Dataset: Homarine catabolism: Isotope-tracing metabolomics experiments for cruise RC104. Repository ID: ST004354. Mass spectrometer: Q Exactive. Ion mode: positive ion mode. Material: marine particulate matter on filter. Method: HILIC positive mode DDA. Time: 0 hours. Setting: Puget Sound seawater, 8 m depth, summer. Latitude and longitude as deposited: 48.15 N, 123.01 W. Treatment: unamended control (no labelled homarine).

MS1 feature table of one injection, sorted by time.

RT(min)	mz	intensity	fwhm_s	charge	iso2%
16.60	350.0166	6.6e3	13	-	-
16.62	123.0489	3.3e4	21	-	-
16.62	74.5312	8.8e3	34	-	-
16.62	382.9580	7.7e3	21	-	-
16.64	259.0080	7.9e3	60	-	-
16.67	133.0971	2.5e4	33	-	-
16.67	203.0065	1.6e4	204	-	-
16.67	203.9555	9.8e3	24	-	-
16.67	147.0076	7.6e3	33	-	-
16.67	309.9535	7.1e3	7	-	-
16.69	115.0601	1.2e4	35	-	-
16.69	164.0531	1.1e4	11	-	-
16.69	140.0166	7.5e3	55	-	-
16.69	273.9395	7.2e3	14	-	-
16.72	119.0397	1.7e4	54	-	-
16.72	415.9810	8.5e3	46	-	-
16.72	141.0220	8.2e3	47	-	-
16.72	327.9435	7.7e3	37	-	-
16.72	468.9046	7.6e3	16	-	-
16.72	74.1011	7.3e3	19	-	-
16.74	313.1429	1.1e4	325	-	-
16.74	109.1014	8.1e3	23	-	-
16.74	199.1691	7.6e3	51	-	-
16.74	519.8884	6.8e3	16	-	-
16.74	98.9887	6.2e3	23	-	-
16.74	104.0495	6.2e3	21	-	-
16.76	123.1123	9.2e3	17	-	-
16.76	158.1539	7.7e3	24	-	-
16.79	189.1596	1.4e4	23	-	-
16.79	74.0328	8.6e3	23	-	-
16.79	181.9941	8.0e3	67	-	-
16.79	95.0860	7.7e3	9	-	-
16.79	362.9270	7.2e3	28	-	-
16.81	116.0708	1.7e4	27	-	-
16.81	158.9860	8.5e3	40	-	-
16.81	88.0890	7.4e3	13	-	-
16.81	229.0720	7.4e3	47	-	-
16.83	187.1263	7.9e3	54	-	-
16.83	178.1224	7.0e3	37	-	-
16.86	99.9709	1.1e4	93	-	-
16.86	198.1276	8.1e3	23	-	-
16.88	91.5428	9.0e3	37	-	-
16.88	197.1283	7.6e3	17	-	-
16.88	142.1226	7.3e3	62	-	-
16.88	543.9406	6.7e3	28	-	-
16.91	498.9143	1.3e4	49	-	-
16.91	117.1136	8.7e3	16	-	-
16.91	160.0227	8.0e3	77	-	-
16.91	88.1125	8.0e3	105	-	-
16.91	331.0106	6.7e3	9	-	-
16.93	346.9495	1.5e4	173	-	-
16.93	154.0049	1.0e4	16	-	-
16.93	242.9955	1.0e4	11	-	-
16.93	470.9377	8.8e3	21	-	-
16.93	123.0561	7.3e3	7	-	-
16.93	184.0317	6.9e3	17	-	-
16.93	122.9694	6.8e3	61	-	-
16.95	229.9497	1.5e4	50	-	-
16.95	392.2871	9.6e3	124	-	-
16.95	199.1691	7.4e3	13	-	-
16.95	179.0636	6.7e3	10	-	-
16.98	157.9793	3.0e4	327	-	-
16.98	97.0400	1.0e4	79	-	-
16.98	319.1141	9.2e3	50	-	-
16.98	315.0034	9.0e3	33	-	-
16.98	96.0448	8.3e3	36	-	-
16.98	525.8928	8.1e3	30	-	-
16.98	324.9676	7.5e3	60	-	-
16.98	244.9342	6.5e3	13	-	-
16.98	88.0220	6.4e3	9	-	-
17.00	156.9825	2.5e4	75	-	-
17.00	142.0479	1.7e4	24	-	-
17.00	197.9718	1.1e4	109	-	-
17.00	503.9106	8.7e3	41	-	-
17.00	243.2065	8.2e3	19	-	-
17.00	241.9987	8.2e3	13	-	-
17.02	284.1965	2.5e4	590	-	-
17.02	132.9658	1.3e4	27	-	-
17.02	438.9974	1.0e4	111	-	-
17.02	120.0237	9.0e3	11	-	-
17.02	268.9769	8.3e3	43	-	-
17.02	345.9154	7.6e3	53	-	-
17.05	294.9785	6.3e3	11	-	-
17.07	117.0660	7.5e3	28	-	-
17.07	74.0330	6.3e3	11	-	-
17.09	103.0869	1.1e4	19	-	-
17.09	409.9838	8.5e3	70	-	-
17.09	123.0659	8.3e3	44	-	-
17.09	648.8835	6.7e3	9	-	-
17.12	123.0318	2.7e4	14	-	-
17.12	452.9271	9.1e3	16	-	-
17.12	301.9516	9.1e3	153	-	-
17.12	286.9852	8.2e3	74	-	-
17.12	647.8832	8.2e3	53	-	-
17.12	89.0602	8.2e3	72	-	-
17.12	324.2164	7.0e3	29	-	-
17.14	524.8964	8.3e3	38	-	-
17.14	83.0177	7.7e3	99	-	-
17.14	238.0347	7.6e3	9	-	-
17.17	142.0479	1.6e4	17	-	-
